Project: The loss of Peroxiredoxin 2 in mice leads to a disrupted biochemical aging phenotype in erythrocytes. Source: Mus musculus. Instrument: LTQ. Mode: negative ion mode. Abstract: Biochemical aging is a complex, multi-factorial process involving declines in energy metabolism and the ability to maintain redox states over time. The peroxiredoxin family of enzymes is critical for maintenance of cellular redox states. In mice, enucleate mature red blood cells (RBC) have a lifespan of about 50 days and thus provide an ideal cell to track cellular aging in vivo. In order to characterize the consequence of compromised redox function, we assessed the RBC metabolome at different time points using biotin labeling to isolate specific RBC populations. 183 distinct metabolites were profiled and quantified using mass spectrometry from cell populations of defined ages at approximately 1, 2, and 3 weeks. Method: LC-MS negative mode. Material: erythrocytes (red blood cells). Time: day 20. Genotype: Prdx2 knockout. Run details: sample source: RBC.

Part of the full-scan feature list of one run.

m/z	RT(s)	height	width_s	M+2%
250.5	321	4.3e4	1	-
481.3	321	3.6e4	3	-
353.7	321	3.3e4	1	-
765.5	321	2.1e4	2	-
316.4	321	1.7e4	3	-
538.4	321	1.5e4	1	-
272.6	321	1.5e4	2	-
503.4	321	1.3e4	3	-
227.3	321	1.6e6	2	2
291.3	321	7.5e4	2	-
481.1	321	2.5e4	4	-
483.3	321	2.2e4	1	-
506.2	321	1.9e4	3	-
217.2	321	1.9e4	2	-
338.3	321	1.5e4	2	-
497.4	322	1.7e4	2	-
372.5	322	1.2e4	5	-
278.3	322	2.2e4	7	-
397.2	322	1.4e4	3	-
301.3	322	1.7e5	2	-
325.2	323	1.8e5	2	-
386.7	323	6.0e4	1	-
293.3	323	2.8e4	3	-
398.9	323	2.3e4	4	-
568.3	323	2.0e4	1	-
355.1	323	1.6e4	4	-
544.2	324	6.4e4	2	12
453.4	324	3.0e4	1	-
398.5	324	2.2e4	5	-
425.3	324	1.7e4	6	-
457.3	324	1.4e4	2	-
489.3	324	1.7e4	1	-
520.4	324	1.2e4	3	-
305.3	324	6.1e4	3	-
367.1	324	3.5e4	3	-
271.3	324	2.9e4	3	-
429.3	324	2.3e4	2	-
402.7	324	2.2e4	2	-
409.4	324	1.4e4	12	-
309.3	324	1.2e4	2	-
270.5	325	4.6e4	2	-
366.5	325	3.1e4	2	-
241.3	325	7.4e5	3	-
343.2	325	5.8e4	2	-
763.9	325	1.4e4	3	-
235.2	325	1.3e4	2	-
481.3	325	5.4e5	2	7
327.3	325	7.9e4	2	-
599.1	325	3.1e4	2	-
252.6	325	2.6e4	2	-
513.2	325	2.2e4	2	19
499.3	325	2.1e4	2	16
400.4	325	2.1e4	4	-
601.3	325	1.2e4	2	-
349.3	325	1.2e4	2	-
303.3	326	9.8e5	1	-
279.3	326	6.5e5	2	-
339.3	326	9.3e4	2	17
394.2	326	4.7e4	2	-
401.0	326	2.4e4	5	-
348.5	326	1.6e4	2	-
396.3	326	1.5e4	2	-
477.5	326	1.5e4	6	-
439.1	326	2.1e4	2	-
315.2	326	1.9e4	2	-
441.3	326	1.4e4	3	-
330.7	327	5.5e4	2	-
106.4	327	5.5e4	6	-
401.4	327	1.2e4	4	-
267.3	327	7.2e4	2	-
329.3	327	4.9e4	3	-
347.4	328	2.1e4	17	-
380.4	328	1.4e4	2	-
489.3	328	2.0e5	1	10
221.3	328	6.4e4	2	-
381.0	328	2.2e4	3	-
455.4	328	1.3e4	2	-
286.5	328	8.2e5	1	-
285.6	328	2.4e5	1	-
284.5	328	5.7e4	1	-
229.3	328	4.1e4	2	-
522.2	328	2.8e4	1	-
305.3	329	9.4e4	2	8
316.6	329	2.4e4	3	-
405.4	329	2.0e4	7	-
646.5	329	1.8e4	8	-
819.7	329	1.8e4	2	-
302.2	329	1.3e4	2	-
255.3	329	9.1e6	2	2
473.3	329	1.5e6	1	6
510.8	329	5.5e5	2	4
300.9	329	6.8e4	1	-
729.4	329	1.9e4	1	-
534.8	330	2.6e5	2	3
534.0	330	4.3e4	2	-
818.3	330	1.6e4	5	-
106.2	330	4.0e4	6	-
439.3	330	3.6e4	2	-
423.2	330	2.1e4	3	-
718.6	330	1.4e4	15	-
232.3	330	1.2e5	2	10
446.4	330	4.8e4	14	-
875.6	330	2.2e4	9	-
647.7	330	1.4e4	5	-
420.4	330	1.2e4	4	-
461.3	331	5.6e4	5	19
404.4	331	2.8e4	16	-
243.3	331	1.9e4	2	-
267.3	331	1.6e4	1	-
144.2	331	1.3e4	5	-
281.3	331	1.3e6	1	-
717.5	331	2.2e4	11	-
560.6	331	1.4e4	7	-
719.7	331	1.3e4	3	-
562.7	331	1.3e4	1	-
351.3	332	2.0e5	3	6
297.4	332	4.8e4	3	-
459.5	332	1.5e4	4	-
269.3	332	3.1e5	1	-
331.3	332	1.6e5	7	-
246.3	332	4.2e4	2	-
359.2	332	3.2e4	3	-
447.5	332	2.0e4	15	-
848.1	332	1.6e4	2	-
761.6	332	1.2e4	8	-
445.4	332	1.1e5	15	-
759.5	332	3.3e4	13	-
299.4	332	2.2e4	4	-
341.3	332	1.4e4	2	-
302.5	333	4.4e5	1	3
301.5	333	1.0e5	1	-
831.6	333	6.0e4	10	-
300.5	333	1.8e4	2	-
771.9	333	1.3e4	6	-
173.1	333	4.3e4	12	-
819.6	333	1.6e4	3	-
847.2	333	1.5e4	6	-
248.2	333	2.6e5	2	3
406.5	333	2.1e4	5	-
648.7	334	2.0e4	8	-
307.3	334	1.3e4	3	-
524.3	334	3.6e4	5	-
517.5	334	1.4e4	13	-
208.2	334	1.3e4	4	-
859.2	334	1.3e4	2	-
205.2	335	5.3e5	2	2
794.1	335	3.7e4	6	-
339.3	335	2.5e4	3	-
500.3	335	7.2e4	2	-
314.5	335	3.2e4	2	-
646.7	335	2.0e4	11	-
538.6	335	1.5e4	7	-
790.6	335	1.3e4	3	-
377.6	335	1.3e4	3	-
345.4	335	2.1e5	16	-
833.8	335	8.2e4	5	-
559.5	335	2.2e4	14	-
476.4	335	1.4e4	2	-
856.0	336	7.3e4	4	-
808.0	336	5.8e4	6	19
834.4	336	5.7e4	5	-
842.1	336	3.9e4	6	-
820.2	336	3.3e4	7	-
833.4	336	3.2e4	4	-
295.4	336	1.4e4	6	-
877.7	336	1.4e4	3	-
531.7	337	5.4e4	2	-
417.4	337	3.0e4	2	-
525.3	337	2.2e4	2	-
230.2	337	1.5e4	3	-
338.4	337	1.3e4	5	-
382.3	337	1.2e4	3	-
318.6	337	2.7e7	2	2
364.3	337	3.4e5	2	5
402.3	337	4.2e4	2	-
664.0	337	3.3e4	2	-
858.1	337	3.1e4	15	-
660.0	337	2.6e4	2	-
198.2	337	1.6e4	2	-
792.6	337	1.5e4	2	-
377.2	337	1.4e4	3	-
630.2	337	1.4e4	4	-
147.3	337	1.3e4	2	-
182.2	337	1.3e4	57	-
267.3	337	1.3e4	2	-
317.8	338	7.6e6	2	-
637.4	338	6.3e6	2	6
636.5	338	2.4e6	2	-
316.9	338	1.3e6	2	-
635.6	338	8.5e5	2	-
634.7	338	2.2e5	1	-
315.7	338	1.4e5	2	-
633.9	338	6.0e4	3	-
379.2	338	5.3e4	2	-
431.4	338	2.1e4	3	-
728.7	338	1.8e4	3	-
401.5	338	1.7e4	3	-
502.3	338	1.6e4	2	-
484.0	338	1.5e4	3	-
363.2	338	8.3e4	3	-
